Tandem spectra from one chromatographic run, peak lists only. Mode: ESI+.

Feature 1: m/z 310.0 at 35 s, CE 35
top (above 50% of base peak): 246.0,268.1,282.0
high (15-50%): 204.1,244.1
mid (4-15%): 177.1,202.0,209.2,245.0,247.1
low (below 4%): 175.0,208.1,210.2,211.2,240.0

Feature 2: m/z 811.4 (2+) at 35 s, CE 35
top (above 50% of base peak): 680.1,736.6
high (15-50%): 737.5,788.1,1164.5
mid (4-15%): 666.1,681.0,722.4,723.0,788.9,793.1,793.7,994.4,1065.5,1165.5,1221.6,1222.6
low (below 4%): 308.2,456.2,667.1,727.6,728.7,801.5,802.2,1066.5,1166.6

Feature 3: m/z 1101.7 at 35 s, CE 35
top (above 50% of base peak): 665.2
high (15-50%): 647.3,1043.4,1083.7
mid (4-15%): 339.3,485.3,486.3,607.3,632.3,891.4,892.3,970.6
low (below 4%): 372.3,391.1,504.2,514.3,598.3,859.3,988.3,1073.4,1083.1

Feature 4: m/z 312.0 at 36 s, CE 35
top (above 50% of base peak): 246.1,269.9,284.0
high (15-50%): 203.9,248.1
mid (4-15%): 177.2,206.1,211.1,247.1,283.0
low (below 4%): 179.1,209.2,210.1,226.9,241.9,245.2,249.1

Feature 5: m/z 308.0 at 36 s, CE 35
top (above 50% of base peak): 244.1,266.0,280.0
high (15-50%): 202.0
mid (4-15%): 175.0,208.1,209.1,245.2
low (below 4%): 180.2,216.0,238.1

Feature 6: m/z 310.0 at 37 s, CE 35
top (above 50% of base peak): 246.1,268.0,282.1
high (15-50%): 203.9,244.1
mid (4-15%): 177.1,202.0,208.1,209.2,245.2,247.2
low (below 4%): 175.0,180.1,211.1,225.1,240.0

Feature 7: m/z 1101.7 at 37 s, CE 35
top (above 50% of base peak): 665.2
high (15-50%): 485.3,647.3,1043.5,1083.6
mid (4-15%): 339.2,391.3,486.3,504.4,607.3,891.2,892.3,970.4,988.4
low (below 4%): 357.2,632.3,745.5,778.3,834.4,875.5,1073.4

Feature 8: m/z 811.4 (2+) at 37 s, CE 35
top (above 50% of base peak): 736.7
high (15-50%): 679.8,680.5,737.5,788.6,1165.6
mid (4-15%): 666.2,722.8,727.7,728.5,788.0,793.2,794.1,801.8,1065.5,1066.5,1164.6,1166.5,1222.6
low (below 4%): 667.0,681.4,723.5,994.5,995.5,1221.6,1223.6

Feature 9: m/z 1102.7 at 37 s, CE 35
top (above 50% of base peak): 665.2,666.3
high (15-50%): 485.3,486.2,607.3,647.2,648.4,1044.5,1084.6
mid (4-15%): 339.2,357.2,487.3,608.4,834.6,891.4,892.4,893.3,970.9,989.5,1043.6,1074.5,1083.7
low (below 4%): 504.4,536.2,537.7,874.4,875.4,971.6

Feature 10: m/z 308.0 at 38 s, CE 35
top (above 50% of base peak): 244.0,266.0,280.0
high (15-50%): 202.0
mid (4-15%): 175.0,208.1,209.1,245.0
low (below 4%): 180.1,216.0,223.0,238.0

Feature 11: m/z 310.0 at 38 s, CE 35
top (above 50% of base peak): 246.1,268.0,282.0
high (15-50%): 204.0,244.1
mid (4-15%): 177.1,202.0,208.1,209.1,245.2,247.1
low (below 4%): 175.1,210.2,211.2,225.0,240.0

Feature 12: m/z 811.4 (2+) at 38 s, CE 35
top (above 50% of base peak): 680.1,736.7
high (15-50%): 737.5,788.2
mid (4-15%): 665.8,666.5,681.0,722.6,788.9,793.2,794.2,801.8,994.4,1065.5,1066.5,1164.5,1165.6,1221.6,1222.6
low (below 4%): 308.2,723.4,727.8,1166.6

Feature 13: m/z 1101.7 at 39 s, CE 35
top (above 50% of base peak): 665.3
high (15-50%): 647.4,1043.3,1083.7
mid (4-15%): 485.3,486.3,504.3,607.4,891.4,892.3,970.5,988.5
low (below 4%): 339.2,391.3,514.2,536.1,598.3,619.3,632.3,745.2,833.4,834.3,1073.5

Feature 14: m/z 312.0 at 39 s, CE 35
top (above 50% of base peak): 246.0,269.9,284.0
high (15-50%): 204.1,248.0
mid (4-15%): 177.1,206.1,211.2,247.1
low (below 4%): 179.0,182.1,208.1,209.2,210.1,242.1,249.1

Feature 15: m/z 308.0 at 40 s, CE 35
top (above 50% of base peak): 244.0,266.0,280.1
high (15-50%): 202.1
mid (4-15%): 175.1,208.1,209.2,245.1
low (below 4%): 180.1,238.0

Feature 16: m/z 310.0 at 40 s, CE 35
top (above 50% of base peak): 246.1,267.9,281.9
high (15-50%): 204.0,244.1
mid (4-15%): 177.1,202.0,208.1,209.1,245.1,247.1
low (below 4%): 175.1,210.1,211.1,225.0,240.0

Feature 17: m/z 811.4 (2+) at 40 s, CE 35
top (above 50% of base peak): 736.6
high (15-50%): 679.8,680.5,1164.6
mid (4-15%): 665.8,666.5,722.7,728.1,737.5,787.9,788.6,793.5,801.8,1065.5,1066.5,1165.6,1221.6,1222.6
low (below 4%): 308.3,439.2,723.4,792.7,994.5,1166.5

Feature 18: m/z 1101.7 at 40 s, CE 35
top (above 50% of base peak): 665.3
high (15-50%): 485.2,647.3,1043.3,1083.5
mid (4-15%): 339.2,486.3,504.3,607.3,745.3,891.3,892.3,970.5
low (below 4%): 372.3,391.1,598.3,632.3,833.5,875.3,988.4,1073.5

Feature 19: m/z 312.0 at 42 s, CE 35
top (above 50% of base peak): 246.0,270.0,284.1
high (15-50%): 204.0,248.1
mid (4-15%): 177.0,206.0,209.2,210.2,211.2,247.1,249.1
low (below 4%): 182.1,208.1,242.1

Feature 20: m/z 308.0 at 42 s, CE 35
top (above 50% of base peak): 244.1,265.9,280.0
high (15-50%): 202.0
mid (4-15%): 175.0,208.1,209.2,245.0
low (below 4%): 180.2,216.1,223.1,238.0

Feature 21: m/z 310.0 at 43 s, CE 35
top (above 50% of base peak): 246.0,267.9,282.0
high (15-50%): 204.0,244.0
mid (4-15%): 177.0,202.1,208.0,209.1,245.2,247.1
low (below 4%): 175.0,211.2,224.9,239.9

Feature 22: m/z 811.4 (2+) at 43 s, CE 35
top (above 50% of base peak): 680.1,736.3,736.9
high (15-50%): 666.1,681.0,722.7,737.5,788.1,1164.5,1165.6
mid (4-15%): 308.3,667.0,723.5,727.7,728.6,788.9,793.2,794.1,801.7,994.5,995.5,1065.5,1066.5,1166.6,1221.6,1222.6
low (below 4%): 802.5,1223.6

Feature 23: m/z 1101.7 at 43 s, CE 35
top (above 50% of base peak): 665.2
high (15-50%): 485.3,647.3,1043.6,1083.6
mid (4-15%): 339.2,486.2,504.3,598.3,607.4,891.4,892.4,970.5
low (below 4%): 372.2,391.2,514.3,619.4,632.4,745.3,833.4,834.4,873.3,988.4,1042.9,1073.5

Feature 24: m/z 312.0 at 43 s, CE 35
top (above 50% of base peak): 246.0,270.0,284.0
high (15-50%): 204.0,248.1
mid (4-15%): 177.1,206.0,209.1,210.1,211.0,247.1,249.1,283.2
low (below 4%): 182.1,242.1

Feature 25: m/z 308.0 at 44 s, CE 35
top (above 50% of base peak): 244.0,266.0,280.0
high (15-50%): 202.1
mid (4-15%): 175.1,208.1,209.1,237.9,245.1
low (below 4%): 180.1,223.0

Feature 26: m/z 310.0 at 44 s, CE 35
top (above 50% of base peak): 246.2,268.1,282.1
high (15-50%): 204.0,244.1
mid (4-15%): 177.1,202.1,208.1,209.1,211.2,245.2,247.2
low (below 4%): 180.2,210.1,225.0

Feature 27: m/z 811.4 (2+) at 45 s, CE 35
top (above 50% of base peak): 680.3,736.7
high (15-50%): 737.5,788.7,1165.5
mid (4-15%): 666.2,666.9,722.8,728.1,787.9,793.5,801.8,1065.5,1066.5,1164.5,1166.5,1221.6,1222.6
low (below 4%): 308.3,456.2,671.6,727.3,794.1,994.5,995.4,1067.5

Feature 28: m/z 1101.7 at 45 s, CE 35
top (above 50% of base peak): 665.3
high (15-50%): 647.3,1043.4,1083.6
mid (4-15%): 339.1,485.2,486.2,504.2,607.3,891.4,892.4,970.5
low (below 4%): 536.3,598.6,632.2,745.3,875.5,988.4

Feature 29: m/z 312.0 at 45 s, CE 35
top (above 50% of base peak): 246.1,270.0,284.0
high (15-50%): 204.0,247.2,248.1
mid (4-15%): 177.1,206.0,210.1,211.1,249.2,269.2,283.2
low (below 4%): 179.2,209.2,227.1,242.1,245.3

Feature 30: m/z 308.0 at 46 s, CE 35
top (above 50% of base peak): 244.1,280.0
high (15-50%): 202.0,266.0
mid (4-15%): 175.1,208.1,209.1,245.1
low (below 4%): 180.2,216.1,223.1,238.0

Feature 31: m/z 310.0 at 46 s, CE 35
top (above 50% of base peak): 246.1,267.9,282.0
high (15-50%): 204.0,244.1
mid (4-15%): 177.1,202.1,208.2,209.2,245.2,247.2
low (below 4%): 175.0,180.2,210.4,211.2,240.0

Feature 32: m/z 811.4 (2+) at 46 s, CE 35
top (above 50% of base peak): 736.7
high (15-50%): 679.8,680.5,737.4,788.3
mid (4-15%): 666.2,722.7,723.6,728.5,789.0,793.5,1065.5,1066.5,1164.5,1165.6,1166.6,1221.6,1222.6
low (below 4%): 456.2,538.2,666.9,671.4,681.5,727.7,801.7,994.4,995.4,1067.5

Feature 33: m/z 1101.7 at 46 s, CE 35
top (above 50% of base peak): 665.3
high (15-50%): 485.3,647.3,1043.4,1083.7
mid (4-15%): 339.2,486.2,607.3,891.3,892.4,970.4
low (below 4%): 391.3,504.3,514.2,536.1,598.3,632.2,745.4,875.5,988.4,1073.5,1083.0

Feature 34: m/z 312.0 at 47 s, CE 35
top (above 50% of base peak): 246.1,270.0,284.0
high (15-50%): 204.1,248.0
mid (4-15%): 177.0,206.0,209.1,210.1,211.1,245.3,247.1,283.2
low (below 4%): 179.1,182.1,203.5,208.1,242.1,249.1,269.0

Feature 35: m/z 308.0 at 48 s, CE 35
top (above 50% of base peak): 244.1,265.9,280.0
high (15-50%): 202.1
mid (4-15%): 175.0,208.1,209.1,245.1
low (below 4%): 180.2,238.0

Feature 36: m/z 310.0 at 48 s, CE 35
top (above 50% of base peak): 246.0,267.9,282.0
high (15-50%): 244.0
mid (4-15%): 177.0,202.1,204.1,208.1,209.1,245.2,247.1
low (below 4%): 174.9,210.1,211.2,225.0,240.0,281.1

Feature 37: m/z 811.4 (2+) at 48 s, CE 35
top (above 50% of base peak): 736.6
high (15-50%): 679.7,680.5,737.5,788.2
mid (4-15%): 666.1,722.7,723.6,727.9,788.9,793.6,801.7,1065.5,1066.5,1164.4,1165.5,1166.6,1221.6
low (below 4%): 308.2,667.0,681.4,780.2,802.4,994.4,995.6,1222.5,1223.6

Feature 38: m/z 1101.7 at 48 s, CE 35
top (above 50% of base peak): 665.2
high (15-50%): 485.3,647.3,1043.5,1083.6
mid (4-15%): 339.2,486.3,504.3,607.3,745.3,891.4,892.4,970.5
low (below 4%): 357.2,372.3,391.3,514.2,632.5,834.4,988.4,1073.5

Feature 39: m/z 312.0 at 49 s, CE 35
top (above 50% of base peak): 246.0,270.0,283.9
high (15-50%): 204.0,248.1
mid (4-15%): 206.0,210.2,211.2,247.1
low (below 4%): 177.0,179.1,182.2,208.2,209.2,227.1,242.0,249.1

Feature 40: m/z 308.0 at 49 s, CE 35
top (above 50% of base peak): 244.1,266.0,279.9
high (15-50%): 202.0
mid (4-15%): 175.0,208.1,209.1,245.1
low (below 4%): 180.1,216.2,238.0

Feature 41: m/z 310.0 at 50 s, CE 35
top (above 50% of base peak): 246.0,281.9
high (15-50%): 204.1,244.0,268.0
mid (4-15%): 177.1,202.0,208.2,209.1,245.1,247.2
low (below 4%): 175.1,210.1,211.1,240.0,267.2

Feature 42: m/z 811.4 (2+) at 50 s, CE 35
top (above 50% of base peak): 736.6
high (15-50%): 680.1,737.4,1164.5
mid (4-15%): 666.1,680.9,722.6,727.7,787.8,788.5,793.2,794.0,802.1,1065.6,1165.6,1221.6,1222.5
low (below 4%): 308.3,667.1,723.5,728.5,801.4,994.4,995.5,1066.5,1166.7

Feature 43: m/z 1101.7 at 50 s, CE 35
top (above 50% of base peak): 665.2
high (15-50%): 485.2,647.3,1043.4,1083.6
mid (4-15%): 339.2,391.2,486.3,504.3,607.4,891.4,892.3
low (below 4%): 514.3,598.3,632.2,745.4,833.9,970.5,988.5,1073.5

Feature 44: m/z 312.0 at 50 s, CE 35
top (above 50% of base peak): 246.1,270.0,284.0
high (15-50%): 204.0,247.1,248.1
mid (4-15%): 177.1,206.1,209.1,210.1,211.1,245.3,249.1,269.1,283.0
low (below 4%): 179.0,205.0,208.1,218.1,227.1,242.0,282.1

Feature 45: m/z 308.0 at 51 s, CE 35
top (above 50% of base peak): 244.0,265.9,280.0
high (15-50%): 202.0
mid (4-15%): 174.9,180.2,208.1,209.1,245.1
low (below 4%): 216.1,222.9,238.1

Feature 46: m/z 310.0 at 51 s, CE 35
top (above 50% of base peak): 246.1,268.0,281.9
high (15-50%): 204.0,244.0
mid (4-15%): 177.1,202.1,208.1,209.1,245.2,247.2
low (below 4%): 175.0,210.1,211.2,225.0,240.0

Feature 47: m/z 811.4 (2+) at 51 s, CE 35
top (above 50% of base peak): 736.7
high (15-50%): 680.6,737.5,788.4
mid (4-15%): 666.2,679.8,722.5,723.1,727.8,793.3,794.0,1065.5,1066.6,1164.5,1165.6,1166.6,1222.6
low (below 4%): 667.1,728.6,801.8,994.5,995.5,1221.7

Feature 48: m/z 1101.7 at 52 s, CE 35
top (above 50% of base peak): 665.2
high (15-50%): 485.3,647.4,1043.5,1083.6
mid (4-15%): 339.2,486.3,504.3,607.3,891.5,892.5,988.6
low (below 4%): 391.4,514.4,619.4,632.3,646.8,745.2,834.5,970.4,1073.4

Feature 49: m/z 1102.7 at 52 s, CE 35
top (above 50% of base peak): 665.3
high (15-50%): 485.3,647.3,648.3,666.3,1083.5,1084.6
mid (4-15%): 339.3,486.2,607.3,608.4,891.4,892.4,893.4,970.6,971.6,1043.4,1044.4
low (below 4%): 391.3,504.2,514.2,619.4,745.3,834.7,876.4,988.6,989.5,1073.6

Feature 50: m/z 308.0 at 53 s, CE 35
top (above 50% of base peak): 244.1,280.0
high (15-50%): 202.0,266.0
mid (4-15%): 175.1,208.2,209.2,245.1
low (below 4%): 180.1,216.1,223.1,238.1

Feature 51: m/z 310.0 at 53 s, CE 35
top (above 50% of base peak): 246.1,282.0
high (15-50%): 204.0,244.1,268.0
mid (4-15%): 177.0,202.0,208.1,209.1,245.2,247.2
low (below 4%): 175.0,210.1,211.2,240.1,281.1
